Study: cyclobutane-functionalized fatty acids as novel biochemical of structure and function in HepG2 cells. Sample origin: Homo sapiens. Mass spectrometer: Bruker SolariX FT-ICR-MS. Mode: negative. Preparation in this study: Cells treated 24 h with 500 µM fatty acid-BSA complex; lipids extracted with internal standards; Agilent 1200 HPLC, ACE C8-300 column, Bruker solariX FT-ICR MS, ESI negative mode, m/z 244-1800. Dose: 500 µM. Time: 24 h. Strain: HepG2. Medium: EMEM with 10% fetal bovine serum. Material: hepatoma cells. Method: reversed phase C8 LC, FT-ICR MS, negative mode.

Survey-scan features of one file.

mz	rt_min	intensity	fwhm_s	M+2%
411.285	19.02	1.1e5	10	-
564.321	19.06	7.9e4	11	-
279.231	19.14	8.1e4	6	-
833.589	19.15	9.6e4	8	-
827.082	19.26	8.8e4	13	-
857.653	19.30	1.2e5	34	-
857.588	19.39	1.2e5	12	-
831.636	19.41	8.1e4	12	-
268.875	19.45	5.9e4	13	-
803.608	19.54	7.8e4	8	-
857.588	19.62	1.0e5	4	-
268.875	19.64	6.1e4	13	-
671.067	19.88	9.9e4	5	-
831.637	19.88	7.9e4	6	-
858.600	19.93	1.1e5	18	-
268.875	19.93	7.0e4	13	-
827.083	19.99	1.3e5	41	-
281.249	20.02	8.0e4	8	-
671.068	20.05	9.2e4	7	-
427.301	20.09	8.0e4	13	-
827.083	20.30	9.2e4	13	-
403.302	20.41	1.2e5	10	-
268.875	20.44	8.3e4	51	-
857.652	20.53	1.4e5	43	-
858.600	20.55	1.1e5	15	-
827.082	20.59	8.9e4	21	-
671.068	20.61	7.7e4	14	-
857.586	20.65	9.4e4	12	-
831.638	20.73	1.2e5	54	-
803.608	20.77	1.0e5	30	-
655.145	20.80	8.8e4	14	-
671.068	20.93	9.1e4	10	-
501.306	21.01	1.1e5	13	-
268.875	21.14	6.2e4	7	-
591.525	21.16	8.3e4	10	-
856.585	21.20	1.3e5	10	-
671.069	21.26	1.1e5	10	-
1044.821	21.29	1.4e5	6	-
827.083	21.31	1.0e5	25	-
268.875	21.41	7.3e4	29	-
858.656	21.46	9.2e4	8	-
856.584	21.50	1.2e5	21	-
806.591	21.52	1.1e5	17	-
827.084	21.55	1.1e5	33	-
804.556	21.61	1.2e5	21	-
857.652	21.65	1.4e5	21	-
598.566	21.95	1.4e5	9	-
148.642	21.98	1.2e5	8	-
297.789	21.99	1.4e5	11	-
1082.834	21.99	9.4e4	7	-
655.575	22.01	8.3e4	6	-
618.541	22.05	1.2e5	13	-
808.577	22.08	1.0e5	12	-
299.284	22.11	6.8e4	4	-
387.093	22.13	8.6e4	10	-
731.158	22.19	1.3e5	7	-
856.583	22.25	7.3e4	4	-
825.527	22.29	8.1e4	6	-
650.212	22.32	8.3e4	6	-
833.588	22.41	1.2e5	35	-
827.083	22.41	1.0e5	29	-
671.068	22.47	1.1e5	17	-
825.526	22.53	8.7e4	14	-
268.875	22.53	7.1e4	35	-
798.510	22.58	9.1e4	10	-
804.556	22.59	1.3e5	21	-
746.480	22.65	1.3e5	30	-
804.556	22.80	1.1e5	7	-
583.405	22.83	1.1e5	13	-
719.519	23.00	9.9e4	8	-
855.479	23.01	7.4e4	5	-
745.533	23.04	1.3e5	8	-
819.497	23.17	1.2e5	13	-
671.068	23.26	1.3e5	58	-
805.173	23.29	1.1e5	10	-
808.579	23.31	1.1e5	5	-
745.533	23.34	1.4e5	38	-
772.494	23.37	9.4e4	13	-
804.557	23.40	8.7e4	11	-
833.587	23.43	7.7e4	10	-
827.084	23.52	9.2e4	7	-
808.577	23.67	1.2e5	16	-
832.485	23.67	8.1e4	5	-
797.514	23.70	1.0e5	5	-
285.852	23.74	1.2e5	8	-
827.083	23.76	1.2e5	11	-
650.979	23.77	5.8e4	7	-
804.556	23.88	1.0e5	27	-
827.083	23.92	9.7e4	7	-
734.459	23.94	9.3e4	7	-
722.539	23.94	8.8e4	9	-
832.586	23.98	9.4e4	19	-
719.470	24.01	8.0e4	5	-
831.573	24.08	1.3e5	50	-
859.668	24.17	1.1e5	10	-
671.067	24.19	1.3e5	4	-
722.536	24.23	8.8e4	19	-
981.100	24.28	1.2e5	10	-
801.528	24.29	1.2e5	17	-
804.556	24.29	9.6e4	14	-
555.473	24.31	1.3e5	10	-
773.515	24.34	1.3e5	12	-
827.083	24.38	1.3e5	13	-
736.459	24.38	1.2e5	9	-
876.551	24.38	1.2e5	15	-
245.506	24.38	8.9e4	11	-
1745.975	24.44	1.2e5	8	-
581.488	24.46	9.4e4	8	-
442.768	24.50	1.0e5	7	-
671.068	24.52	9.9e4	11	-
761.543	24.53	1.4e5	8	-
177.120	24.53	9.0e4	8	-
981.098	24.56	9.7e4	12	-
734.537	24.58	1.4e5	53	-
721.534	24.61	1.2e5	13	-
859.668	24.67	1.0e5	9	-
287.195	24.67	7.5e4	10	-
745.549	24.71	1.2e5	7	-
568.485	24.73	1.0e5	5	-
254.179	24.73	5.5e4	7	-
775.514	24.76	9.7e4	25	-
832.586	24.77	8.6e4	15	-
981.098	24.79	9.3e4	9	-
835.532	24.80	1.4e5	9	-
834.474	24.80	9.7e4	14	-
659.452	24.80	8.3e4	8	-
860.519	24.80	8.0e4	5	-
671.068	24.82	1.0e5	5	-
249.182	24.82	1.0e5	8	-
827.082	24.83	1.3e5	25	-
782.479	24.83	9.1e4	4	-
908.606	24.85	1.1e5	9	-
773.515	24.88	1.4e5	15	-
835.489	24.88	1.2e5	9	-
254.179	24.91	1.2e5	12	-
937.552	24.92	1.1e5	6	-
900.542	24.97	1.2e5	13	-
1674.992	24.97	1.0e5	7	-
856.489	24.97	9.8e4	5	-
262.851	24.98	1.3e5	12	-
303.869	24.98	1.0e5	11	-
856.584	24.98	7.4e4	7	-
1677.010	25.01	1.1e5	9	-
295.196	25.04	1.3e5	10	-
671.068	25.06	1.2e5	15	-
838.529	25.09	1.1e5	12	-
996.597	25.10	9.9e4	10	-
700.477	25.10	9.8e4	13	-
177.523	25.10	9.0e4	6	-
582.489	25.12	1.3e5	4	-
287.195	25.12	1.2e5	12	-
809.473	25.12	8.0e4	11	-
443.776	25.13	1.2e5	11	-
194.176	25.13	1.1e5	13	-
608.515	25.27	1.1e5	13	-
807.477	25.27	7.7e4	11	-
1551.981	25.28	1.3e5	9	-
270.522	25.28	7.3e4	11	-
671.068	25.29	1.2e5	14	-
369.249	25.29	7.3e4	7	-
147.709	25.31	6.8e4	7	-
735.484	25.31	6.6e4	7	-
776.503	25.34	8.7e4	8	-
253.514	25.35	9.7e4	22	-
585.519	25.35	8.9e4	10	-
369.764	25.35	6.8e4	6	-
1467.022	25.37	1.2e5	6	-
581.516	25.37	1.0e5	10	-
635.477	25.37	8.6e4	10	-
382.257	25.38	1.0e5	9	-
638.496	25.38	7.5e4	5	-
809.471	25.40	1.3e5	17	-
611.478	25.40	7.7e4	7	-
848.477	25.41	9.7e4	8	-
152.912	25.41	6.6e4	9	-
760.513	25.43	1.3e5	9	-
1546.007	25.43	1.2e5	9	-
727.496	25.43	9.2e4	6	-
934.619	25.44	1.2e5	7	-
832.586	25.44	7.7e4	11	-
662.463	25.47	8.4e4	7	-
772.511	25.47	7.6e4	5	-
927.571	25.50	1.3e5	9	-
826.560	25.50	1.1e5	20	-
785.496	25.50	8.8e4	7	-
862.537	25.53	9.5e4	11	-
262.187	25.55	8.4e4	14	-
737.519	25.56	1.3e5	7	-
229.505	25.56	1.2e5	15	-
278.860	25.56	8.5e4	10	-
889.519	25.58	1.2e5	5	-
824.523	25.61	1.3e5	21	-
827.084	25.61	1.1e5	24	-
1418.016	25.61	1.1e5	5	-
1501.964	25.62	1.2e5	8	-
688.463	25.64	1.3e5	6	-
357.261	25.65	1.1e5	19	-
1050.641	25.67	1.4e5	8	-
715.520	25.67	9.7e4	8	-
357.250	25.67	7.2e4	4	-
456.802	25.68	9.0e4	4	-
275.531	25.68	8.1e4	39	-
826.518	25.70	1.3e5	9	-
740.464	25.70	1.2e5	7	-
387.093	25.70	1.1e5	5	-
370.771	25.70	7.0e4	13	-
813.507	25.73	1.3e5	36	-
740.550	25.73	1.2e5	6	-
713.520	25.73	1.0e5	5	-
1606.016	25.73	8.8e4	7	-
740.472	25.74	1.4e5	13	-
741.484	25.74	1.3e5	19	-
370.270	25.74	1.3e5	21	-
740.542	25.76	1.3e5	12	-
697.467	25.79	9.6e4	8	-
370.257	25.79	6.8e4	9	-
859.667	25.80	1.1e5	17	-
915.573	25.85	1.3e5	6	-
713.521	25.85	1.0e5	4	-
444.802	25.85	1.0e5	11	-
957.539	25.86	1.2e5	8	-
804.536	25.88	1.2e5	7	-
614.497	25.91	1.1e5	11	-
729.551	25.92	1.0e5	6	-
747.520	25.97	1.3e5	32	-
690.525	25.97	7.3e4	7	-
748.569	25.98	1.2e5	17	-
613.493	25.98	1.2e5	17	-
650.290	25.98	7.4e4	8	-
865.558	26.00	1.3e5	14	-
750.511	26.00	1.2e5	11	-
1030.671	26.01	1.3e5	7	-
294.220	26.01	5.9e4	5	-
636.545	26.03	1.3e5	15	-
808.491	26.03	1.2e5	5	-
859.507	26.04	1.3e5	17	-
1604.002	26.06	1.2e5	6	-
673.468	26.07	1.4e5	29	-
1443.023	26.07	1.3e5	15	-
812.493	26.07	9.7e4	10	-
395.279	26.09	1.2e5	21	-
816.600	26.09	1.2e5	8	-
250.796	26.12	9.3e4	6	-
812.555	26.12	9.1e4	5	-
395.265	26.12	6.8e4	9	-
1584.004	26.13	1.3e5	13	-
740.551	26.15	8.5e4	10	-
788.512	26.16	1.3e5	15	-
1527.992	26.16	1.3e5	8	-
792.506	26.16	1.0e5	11	-
802.541	26.16	1.0e5	6	-
768.509	26.18	1.3e5	12	-
713.497	26.18	1.2e5	8	-
262.187	26.18	6.4e4	18	-
370.771	26.18	5.8e4	7	-
1052.658	26.22	1.1e5	7	-
770.533	26.24	9.2e4	13	-
1562.025	26.30	1.1e5	9	-
829.513	26.33	1.3e5	20	-
762.511	26.36	1.2e5	24	-
511.401	26.36	9.7e4	14	-
153.516	26.36	6.3e4	8	-
238.178	26.37	1.2e5	14	-
148.112	26.37	6.2e4	8	-
1387.015	26.39	1.3e5	13	-
767.467	26.39	9.3e4	14	-
370.257	26.40	8.0e4	22	-
671.068	26.42	1.4e5	29	-
1414.034	26.42	1.3e5	10	-
750.558	26.43	1.3e5	15	-
741.484	26.45	1.4e5	28	-
258.186	26.48	6.9e4	4	-
831.574	26.49	1.2e5	13	-
748.569	26.49	1.1e5	5	-
748.535	26.52	1.2e5	8	-
642.527	26.52	1.1e5	5	-
773.562	26.52	6.3e4	4	-
1730.152	26.57	1.2e5	6	-
344.257	26.57	8.8e4	9	-
1390.025	26.57	8.6e4	7	-
691.496	26.58	1.3e5	15	-
986.683	26.58	1.2e5	10	-
744.509	26.60	1.4e5	11	-
262.858	26.60	8.9e4	22	-
335.585	26.60	6.3e4	4	-
774.492	26.61	9.3e4	7	-
1507.004	26.63	1.3e5	11	-
981.099	26.63	1.1e5	19	-
148.515	26.64	1.2e5	20	-
1524.031	26.66	1.4e5	19	-
358.258	26.66	1.0e5	16	-
1421.031	26.66	8.9e4	7	-
148.716	26.66	5.7e4	6	-
1514.031	26.67	1.4e5	17	-
780.392	26.67	1.3e5	5	-
805.515	26.67	1.1e5	10	-
1447.044	26.69	1.3e5	11	-
143.312	26.69	8.3e4	11	-
731.566	26.70	1.2e5	8	-
264.195	26.72	9.9e4	24	-
856.585	26.72	8.6e4	5	-
756.528	26.73	1.3e5	12	-
1500.018	26.73	1.0e5	13	-
260.141	26.73	7.3e4	7	-
1018.700	26.75	1.2e5	4	-
746.534	26.75	1.2e5	11	-
687.530	26.75	9.0e4	8	-
1035.707	26.76	1.1e5	7	-
373.791	26.78	5.8e4	9	-
781.539	26.81	1.3e5	37	-
708.600	26.84	1.3e5	9	-
734.541	26.85	1.2e5	13	-
981.099	26.85	1.2e5	14	-
239.532	26.87	1.2e5	13	-
1182.729	26.88	1.4e5	4	-
841.558	26.88	1.1e5	4	-
819.553	26.89	1.3e5	12	-
1022.692	26.89	1.1e5	5	-
652.576	26.91	1.3e5	11	-
773.562	26.91	1.0e5	13	-
1441.056	26.91	1.0e5	11	-
872.659	26.91	1.0e5	6	-
844.564	26.92	1.1e5	14	-
715.495	26.92	7.9e4	11	-
719.571	26.94	1.1e5	5	-
249.532	26.94	7.1e4	34	-
828.544	26.95	9.8e4	17	-
837.523	26.97	8.5e4	9	-
704.508	26.98	1.1e5	7	-
827.083	27.04	1.3e5	86	-
669.554	27.04	1.1e5	13	-
902.566	27.04	1.0e5	13	-
841.559	27.07	1.0e5	11	-
878.568	27.07	8.8e4	9	-
230.881	27.10	7.5e4	7	-
451.446	27.10	6.1e4	7	-
724.513	27.13	9.1e4	9	-
773.563	27.13	8.4e4	5	-
749.569	27.15	1.1e5	7	-
796.557	27.16	1.2e5	27	-
1545.980	27.16	1.2e5	6	-
732.529	27.21	9.5e4	19	-
269.485	27.24	1.3e5	8	-
810.507	27.24	1.1e5	5	-
848.499	27.24	1.1e5	8	-
279.532	27.25	5.6e4	8	-
768.467	27.27	1.2e5	6	-
767.542	27.31	1.4e5	13	-
1473.062	27.31	1.3e5	27	-
838.560	27.33	9.0e4	11	-
255.857	27.34	8.9e4	18	-
1511.016	27.37	1.3e5	21	-
838.517	27.40	1.4e5	16	-
699.483	27.40	1.0e5	6	-
752.518	27.42	9.5e4	8	-
1445.044	27.45	1.3e5	7	-
1499.013	27.49	1.2e5	13	-
770.571	27.52	9.3e4	13	-
1558.028	27.52	9.2e4	8	-
726.528	27.52	8.9e4	11	-
701.518	27.52	8.6e4	13	-
792.537	27.52	7.9e4	4	-
371.779	27.54	8.2e4	17	-
773.562	27.54	7.9e4	8	-
742.456	27.55	9.8e4	10	-
153.719	27.57	1.1e5	38	-
814.519	27.57	1.1e5	8	-
384.774	27.57	8.9e4	14	-
699.483	27.57	7.5e4	7	-
1564.052	27.60	1.2e5	8	-
1606.107	27.60	8.1e4	8	-
1538.117	27.61	1.2e5	11	-
371.265	27.61	1.1e5	21	-
512.745	27.61	1.0e5	22	-
804.547	27.61	9.9e4	11	-
504.071	27.61	8.4e4	13	-
902.565	27.63	8.4e4	15	-
770.515	27.63	8.1e4	7	-
148.515	27.63	7.6e4	17	-
747.531	27.64	1.2e5	8	-
248.191	27.66	7.4e4	13	-
805.515	27.70	1.3e5	19	-
1516.050	27.72	1.3e5	15	-
278.830	27.73	1.1e5	10	-
815.523	27.73	9.7e4	6	-
814.560	27.75	1.2e5	9	-
853.557	27.76	1.2e5	37	-
807.575	27.76	1.1e5	36	-
783.554	27.76	1.0e5	8	-
750.567	27.79	9.6e4	18	-
801.528	27.82	1.0e5	17	-
814.519	27.84	1.3e5	20	-
859.670	27.84	9.2e4	9	-
720.635	27.85	1.4e5	18	-
714.492	27.87	9.5e4	10	-
813.526	27.88	1.2e5	13	-
773.563	27.88	1.1e5	11	-
741.511	27.88	9.4e4	6	-
258.858	27.91	9.5e4	77	-
752.519	27.93	1.2e5	7	-
